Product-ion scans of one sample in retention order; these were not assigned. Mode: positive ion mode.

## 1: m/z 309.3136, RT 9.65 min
'62.891','61'
'77.038','75'
'79.055','77'
'97.067','77'
'102.093','82'
'109.063','70'
'109.123','64'
'111.088','59'
'114.086','78'
'119.082','58'
'122.105','64'
'123.069','62'
'127.117','56'
'128.108','48'
'130.119','100'
'137.061','66'
'137.096','80'
'139.037','75'
'147.055','66'
'147.072','64'
'165.122','59'
'166.100','53'
'172.169','62'
'173.125','68'
'178.130','73'
'180.174','51'
'185.117','59'
'187.156','82'
'194.122','50'
'221.114','49'
'237.184','81'
'240.116','49'
'252.267','60'
'267.155','62'
'270.281','52'
'284.284','77'

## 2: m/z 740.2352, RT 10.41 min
'109.067','6'
'123.113','6'
'124.997','10'
'127.111','5'
'164.005','26'
'165.125','6'
'184.073','21'
'185.073','11'
'216.066','5'
'241.190','5'
'272.208','5'
'287.268','5'
'303.141','5'
'311.227','5'
'326.999','8'
'337.271','12'
'339.280','5'
'365.068','5'
'415.105','5'
'449.095','7'
'578.289','5'
'592.519','6'
'599.534','8'
'600.518','9'
'601.524','26'
'603.533','31'
'691.513','5'
'695.457','5'
'695.544','5'
'697.469','5'
'699.208','100'
'700.213','34'
'701.208','33'
'702.208','18'
'703.226','11'
'737.511','6'

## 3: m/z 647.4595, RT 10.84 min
'90.978','15'
'93.066','13'
'109.101','15'
'151.111','14'
'153.148','16'
'173.162','13'
'176.107','14'
'189.163','17'
'224.238','14'
'229.192','13'
'255.234','17'
'264.268','40'
'265.274','15'
'271.232','15'
'280.264','17'
'282.278','14'
'291.118','13'
'292.296','13'
'313.265','13'
'315.294','15'
'320.184','17'
'329.163','16'
'340.288','13'
'347.173','15'
'363.168','15'
'364.259','14'
'366.284','16'
'377.311','16'
'423.214','18'
'441.286','19'
'469.375','14'
'535.340','14'
'592.390','22'
'633.622','16'
'645.624','17'
'647.462','100'

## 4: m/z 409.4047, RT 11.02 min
'86.095','100'
'95.083','44'
'97.097','34'
'101.071','73'
'106.074','50'
'109.096','43'
'113.094','50'
'119.080','35'
'121.073','32'
'125.060','39'
'135.076','45'
'135.117','37'
'149.068','31'
'152.082','50'
'167.139','39'
'172.096','37'
'186.221','44'
'192.081','34'
'207.214','41'
'209.150','36'
'210.080','36'
'211.075','35'
'213.113','38'
'225.195','31'
'240.159','34'
'264.268','70'
'305.152','33'
'311.171','31'
'319.114','34'
'320.259','34'
'322.247','32'
'346.335','41'
'400.289','50'
'407.237','40'
'407.335','40'
'407.400','36'

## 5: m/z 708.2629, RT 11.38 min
'86.095','5'
'113.130','5'
'133.090','5'
'165.163','6'
'184.076','9'
'186.078','5'
'213.110','5'
'214.174','5'
'313.127','6'
'335.261','6'
'563.497','9'
'564.540','5'
'577.520','6'
'609.140','6'
'615.687','6'
'621.412','6'
'652.213','8'
'653.205','9'
'653.993','6'
'661.449','7'
'667.238','100'
'667.322','7'
'667.780','6'
'668.240','38'
'668.317','5'
'668.844','6'
'669.235','63'
'669.490','7'
'670.237','16'
'671.226','6'
'685.248','12'
'686.253','6'
'687.242','18'
'705.472','8'
'706.465','7'
'708.262','19'

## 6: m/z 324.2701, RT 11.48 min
'82.064','8'
'88.020','12'
'98.976','8'
'99.013','14'
'105.057','11'
'109.109','12'
'112.025','11'
'113.032','11'
'116.052','18'
'121.101','10'
'123.098','9'
'125.042','18'
'128.056','12'
'130.062','8'
'131.843','13'
'135.055','11'
'139.074','10'
'147.116','9'
'149.025','14'
'156.095','13'
'160.111','9'
'173.026','13'
'173.089','8'
'175.117','11'
'183.116','8'
'186.222','12'
'195.137','9'
'196.088','10'
'196.116','9'
'197.097','8'
'277.107','9'
'277.140','8'
'296.187','8'
'322.047','9'
'322.313','9'
'324.271','100'

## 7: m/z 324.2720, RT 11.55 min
'98.017','15'
'99.016','12'
'101.027','9'
'109.063','14'
'110.093','14'
'112.021','12'
'116.056','15'
'125.095','15'
'133.101','13'
'149.024','10'
'152.144','13'
'154.067','16'
'158.068','10'
'161.131','12'
'165.133','10'
'168.081','15'
'169.090','13'
'171.107','10'
'177.129','15'
'184.091','8'
'202.098','12'
'210.130','14'
'224.077','8'
'226.093','9'
'237.086','8'
'237.156','9'
'265.145','13'
'266.104','14'
'266.136','12'
'280.116','11'
'282.170','16'
'306.149','9'
'307.180','8'
'307.294','9'
'322.172','11'
'324.271','100'

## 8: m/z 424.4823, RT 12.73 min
'49.007','15'
'101.058','15'
'106.064','16'
'109.098','14'
'116.116','16'
'124.088','20'
'130.159','13'
'134.059','16'
'135.000','13'
'139.844','13'
'141.060','12'
'143.066','14'
'157.094','12'
'189.163','11'
'203.224','12'
'212.104','12'
'212.200','12'
'214.252','13'
'224.146','19'
'228.262','19'
'233.196','13'
'235.161','12'
'255.281','12'
'289.249','14'
'315.118','14'
'318.252','12'
'324.327','22'
'341.238','12'
'365.307','12'
'367.369','14'
'377.307','17'
'391.363','12'
'416.485','17'
'422.266','14'
'422.486','14'
'424.488','100'

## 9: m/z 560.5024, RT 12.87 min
'111.120','7'
'121.099','8'
'124.083','9'
'128.056','11'
'166.113','7'
'167.098','9'
'179.108','9'
'207.171','7'
'211.104','7'
'241.184','7'
'244.116','8'
'257.099','8'
'258.286','9'
'261.098','8'
'262.050','14'
'269.255','8'
'277.183','10'
'279.149','9'
'296.283','9'
'304.278','12'
'311.140','10'
'312.330','9'
'349.268','12'
'359.367','8'
'425.228','8'
'431.230','8'
'442.343','8'
'443.397','10'
'523.413','8'
'531.489','9'
'557.480','8'
'557.555','10'
'558.452','8'
'558.488','17'
'558.545','13'
'560.498','100'

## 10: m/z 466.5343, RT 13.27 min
'87.100','7'
'109.096','7'
'124.997','5'
'135.092','7'
'165.112','5'
'169.031','5'
'170.006','5'
'184.072','15'
'193.190','5'
'195.115','5'
'196.013','7'
'198.050','11'
'199.044','5'
'210.048','5'
'220.067','5'
'244.287','5'
'245.967','6'
'250.147','7'
'254.292','5'
'258.011','6'
'261.140','5'
'275.970','6'
'295.025','5'
'303.141','8'
'325.244','6'
'338.186','6'
'338.991','5'
'345.907','6'
'356.914','6'
'380.356','5'
'411.172','6'
'421.241','6'
'438.151','7'
'462.727','5'
'464.341','7'
'466.534','100'

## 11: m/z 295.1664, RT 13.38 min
'98.080','10'
'111.038','11'
'115.962','26'
'116.972','16'
'117.959','24'
'119.952','14'
'122.972','11'
'125.093','12'
'127.957','11'
'146.083','10'
'169.072','10'
'172.085','13'
'172.914','20'
'173.094','14'
'181.069','14'
'183.926','11'
'184.879','10'
'188.082','13'
'189.108','13'
'196.083','10'
'201.884','13'
'210.105','11'
'213.113','100'
'214.008','11'
'214.115','28'
'216.013','13'
'222.085','17'
'231.127','12'
'236.917','10'
'237.114','11'
'238.091','10'
'247.144','11'
'250.074','16'
'252.880','10'
'254.138','10'
'279.136','11'

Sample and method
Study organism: Pseudomonas aeruginosa group
Mass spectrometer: maXis
Setting: pH 7.5
Material: sputum culture in artificial CF medium
Project: WinCF pH Experiments
Keywords: cystic fibrosis
